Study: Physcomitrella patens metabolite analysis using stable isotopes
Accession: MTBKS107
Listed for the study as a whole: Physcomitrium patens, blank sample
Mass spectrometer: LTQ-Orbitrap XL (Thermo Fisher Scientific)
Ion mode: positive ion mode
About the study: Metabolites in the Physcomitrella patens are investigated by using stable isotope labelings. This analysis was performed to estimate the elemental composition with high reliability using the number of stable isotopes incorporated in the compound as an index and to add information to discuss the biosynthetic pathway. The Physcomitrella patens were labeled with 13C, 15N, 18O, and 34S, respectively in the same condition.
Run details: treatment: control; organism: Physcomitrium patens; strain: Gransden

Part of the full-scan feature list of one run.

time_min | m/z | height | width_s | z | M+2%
36.77 | 409.162 | 1.0e5 | 21 | 1 | -
36.77 | 271.188 | 9.9e4 | 21 | 1 | -
36.77 | 425.136 | 8.4e4 | 21 | 1 | 6
36.77 | 460.269 | 5.4e4 | 21 | 1 | -
36.77 | 404.216 | 5.2e4 | 21 | 1 | -
36.77 | 249.210 | 2.9e4 | 28 | - | -
36.77 | 387.193 | 2.7e4 | 16 | 1 | -
36.77 | 404.220 | 2.6e4 | 18 | 1 | -
36.77 | 404.229 | 2.5e4 | 16 | - | -
36.77 | 790.405 | 1.9e4 | 14 | 1 | -
36.80 | 173.154 | 8.9e4 | 23 | 1 | -
36.80 | 498.260 | 3.8e4 | 26 | - | -
36.80 | 404.193 | 2.8e4 | 18 | - | -
36.80 | 115.112 | 2.2e4 | 19 | - | -
36.84 | 432.229 | 3.1e4 | 14 | - | -
36.84 | 249.213 | 2.2e4 | 21 | - | -
36.84 | 474.285 | 2.2e4 | 26 | - | -
36.84 | 266.228 | 1.9e4 | 16 | - | -
36.87 | 504.317 | 2.6e4 | 13 | 1 | -
36.87 | 469.279 | 2.4e4 | 11 | - | -
36.94 | 158.154 | 6.5e4 | 19 | - | -
36.94 | 694.401 | 3.3e4 | 11 | 1 | -
36.94 | 677.374 | 1.7e4 | 13 | - | -
37.15 | 549.080 | 5.5e4 | 13 | - | -
37.15 | 767.502 | 2.3e4 | 13 | 1 | -
37.20 | 381.311 | 3.0e4 | 13 | - | -
37.28 | 448.291 | 3.6e4 | 16 | 1 | -
37.42 | 371.327 | 2.4e4 | 13 | - | -
37.51 | 304.300 | 7.7e4 | 13 | 1 | -
37.60 | 387.180 | 1.2e5 | 13 | 1 | -
37.60 | 432.238 | 1.0e5 | 13 | 1 | -
37.60 | 418.222 | 6.4e4 | 13 | 1 | -
37.60 | 615.404 | 2.6e4 | 45 | 1 | -
37.77 | 172.170 | 2.4e4 | 23 | - | -
37.82 | 518.324 | 1.4e5 | 15 | 1 | 3
37.82 | 307.206 | 2.3e4 | 13 | - | -
37.86 | 381.311 | 2.2e4 | 13 | - | -
37.90 | 542.324 | 3.6e4 | 13 | 1 | -
37.90 | 363.293 | 1.9e4 | 143 | - | -
38.03 | 286.310 | 2.2e4 | 13 | - | -
